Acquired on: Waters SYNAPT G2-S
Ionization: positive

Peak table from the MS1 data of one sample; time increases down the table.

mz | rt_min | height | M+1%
414.215 | 13.28 | 4.4e2 | -
193.130 | 13.28 | 3.4e2 | -
489.194 | 13.28 | 2.8e2 | -
216.922 | 13.36 | 1.3e3 | -
134.072 | 13.36 | 1.3e3 | -
152.083 | 13.36 | 7.6e2 | -
175.099 | 13.36 | 6.0e2 | -
341.266 | 13.36 | 5.2e2 | -
138.092 | 13.36 | 3.9e2 | -
133.064 | 13.50 | 1.5e3 | -
225.912 | 13.50 | 1.3e3 | -
154.967 | 13.50 | 9.1e2 | -
197.917 | 13.56 | 1.8e3 | -
139.964 | 13.56 | 6.5e2 | -
229.860 | 13.56 | 4.4e2 | -
244.916 | 13.56 | 3.6e2 | -
230.868 | 13.56 | 3.5e2 | -
126.990 | 13.63 | 2.2e2 | -
279.865 | 13.69 | 1.5e3 | 27
193.917 | 13.69 | 1.4e3 | -
246.862 | 13.69 | 1.0e3 | -
357.842 | 13.69 | 9.4e2 | -
116.975 | 13.69 | 8.9e2 | -
188.938 | 13.69 | 8.6e2 | -
219.898 | 13.69 | 7.8e2 | -
217.861 | 13.69 | 7.6e2 | -
100.933 | 13.69 | 6.7e2 | -
192.922 | 13.69 | 6.0e2 | -
187.404 | 13.69 | 4.9e2 | -
347.818 | 13.69 | 3.7e2 | -
155.959 | 13.69 | 3.6e2 | -
201.865 | 13.69 | 2.7e2 | -
323.834 | 13.69 | 2.7e2 | -
247.892 | 13.75 | 1.8e3 | -
307.859 | 13.75 | 1.8e3 | -
124.957 | 13.75 | 1.6e3 | -
392.815 | 13.75 | 1.3e3 | -
258.887 | 13.75 | 1.1e3 | -
186.956 | 13.75 | 6.9e2 | -
412.761 | 13.75 | 4.8e2 | -
295.839 | 13.75 | 4.5e2 | -
151.945 | 13.75 | 3.7e2 | -
128.951 | 13.75 | 2.9e2 | -
233.914 | 13.75 | 2.9e2 | -
153.067 | 13.75 | 2.3e2 | -
311.836 | 13.75 | 2.2e2 | -
231.914 | 13.75 | 1.8e2 | -
303.884 | 13.83 | 1.6e3 | -
234.863 | 13.83 | 1.4e3 | -
135.993 | 13.83 | 1.2e3 | -
218.868 | 13.83 | 1.1e3 | -
276.883 | 13.83 | 1.0e3 | -
192.930 | 13.83 | 6.9e2 | -
102.014 | 13.83 | 5.7e2 | -
136.463 | 13.83 | 5.5e2 | -
453.784 | 13.83 | 5.4e2 | -
260.863 | 13.83 | 5.3e2 | -
240.393 | 13.83 | 5.1e2 | -
322.889 | 13.83 | 4.9e2 | -
226.394 | 13.83 | 4.9e2 | -
173.870 | 13.83 | 4.9e2 | -
140.971 | 13.83 | 4.1e2 | -
115.940 | 13.83 | 3.9e2 | -
156.966 | 13.83 | 3.7e2 | -
116.928 | 13.83 | 3.4e2 | -
169.915 | 13.83 | 2.9e2 | -
390.819 | 13.83 | 2.4e2 | -
288.921 | 13.83 | 1.8e2 | -
330.847 | 13.83 | 1.7e2 | -
145.930 | 13.88 | 1.5e3 | -
101.940 | 13.88 | 1.4e3 | -
124.977 | 13.88 | 5.8e2 | -
260.859 | 13.88 | 5.6e2 | -
131.962 | 13.88 | 5.2e2 | -
285.883 | 13.88 | 4.3e2 | -
348.887 | 13.88 | 4.2e2 | -
408.789 | 13.88 | 3.6e2 | -
171.420 | 13.88 | 3.4e2 | -
182.934 | 13.88 | 3.3e2 | -
363.791 | 13.88 | 2.8e2 | -
277.891 | 13.88 | 2.6e2 | -
318.792 | 13.88 | 2.6e2 | -
190.953 | 13.88 | 2.5e2 | -
114.936 | 13.88 | 2.4e2 | -
379.786 | 13.88 | 1.7e2 | -
275.888 | 13.96 | 1.8e3 | -
411.757 | 13.96 | 1.1e3 | -
149.957 | 13.96 | 9.4e2 | -
172.862 | 13.96 | 8.9e2 | -
149.907 | 13.96 | 8.1e2 | -
177.901 | 13.96 | 6.4e2 | -
238.936 | 13.96 | 6.3e2 | -
293.856 | 13.96 | 4.8e2 | -
177.968 | 13.96 | 4.1e2 | -
174.878 | 13.96 | 3.6e2 | -
137.947 | 13.96 | 2.5e2 | -
205.416 | 13.96 | 2.5e2 | -
310.939 | 13.96 | 2.2e2 | -
451.788 | 13.96 | 2.2e2 | -
386.832 | 13.96 | 2.2e2 | -
207.109 | 13.96 | 2.0e2 | -
409.760 | 13.96 | 1.8e2 | -
150.914 | 14.02 | 7.4e2 | -
385.840 | 14.02 | 6.9e2 | -
194.928 | 14.02 | 6.7e2 | -
270.908 | 14.02 | 6.4e2 | -
445.803 | 14.02 | 3.2e2 | -
183.956 | 14.02 | 3.0e2 | -
408.854 | 14.02 | 2.7e2 | -
248.904 | 14.02 | 2.6e2 | -
206.948 | 14.02 | 2.5e2 | -
183.923 | 14.02 | 2.0e2 | -
232.867 | 14.02 | 1.8e2 | -
367.823 | 14.10 | 5.9e2 | -
169.907 | 14.10 | 3.1e2 | -
251.909 | 14.10 | 2.5e2 | -
273.892 | 14.15 | 6.2e2 | -
357.839 | 14.15 | 5.6e2 | -
194.939 | 14.15 | 3.2e2 | -
235.873 | 14.15 | 1.6e2 | -
339.895 | 14.15 | 1.5e2 | -
153.912 | 14.21 | 3.6e2 | -
210.931 | 14.21 | 3.3e2 | -
275.876 | 14.21 | 2.9e2 | -
264.934 | 14.21 | 2.6e2 | -
115.941 | 14.29 | 2.0e2 | -
402.808 | 14.29 | 1.9e2 | -
285.880 | 14.34 | 4.5e2 | -
165.923 | 14.34 | 2.2e2 | -
135.993 | 14.42 | 5.5e2 | -
232.987 | 14.42 | 2.2e2 | -
414.262 | 14.42 | 2.0e2 | -
105.033 | 14.42 | 1.6e2 | -
341.029 | 14.42 | 1.6e2 | -
303.072 | 14.48 | 2.8e2 | -
227.940 | 14.56 | 2.6e2 | -
195.088 | 14.56 | 2.1e2 | -
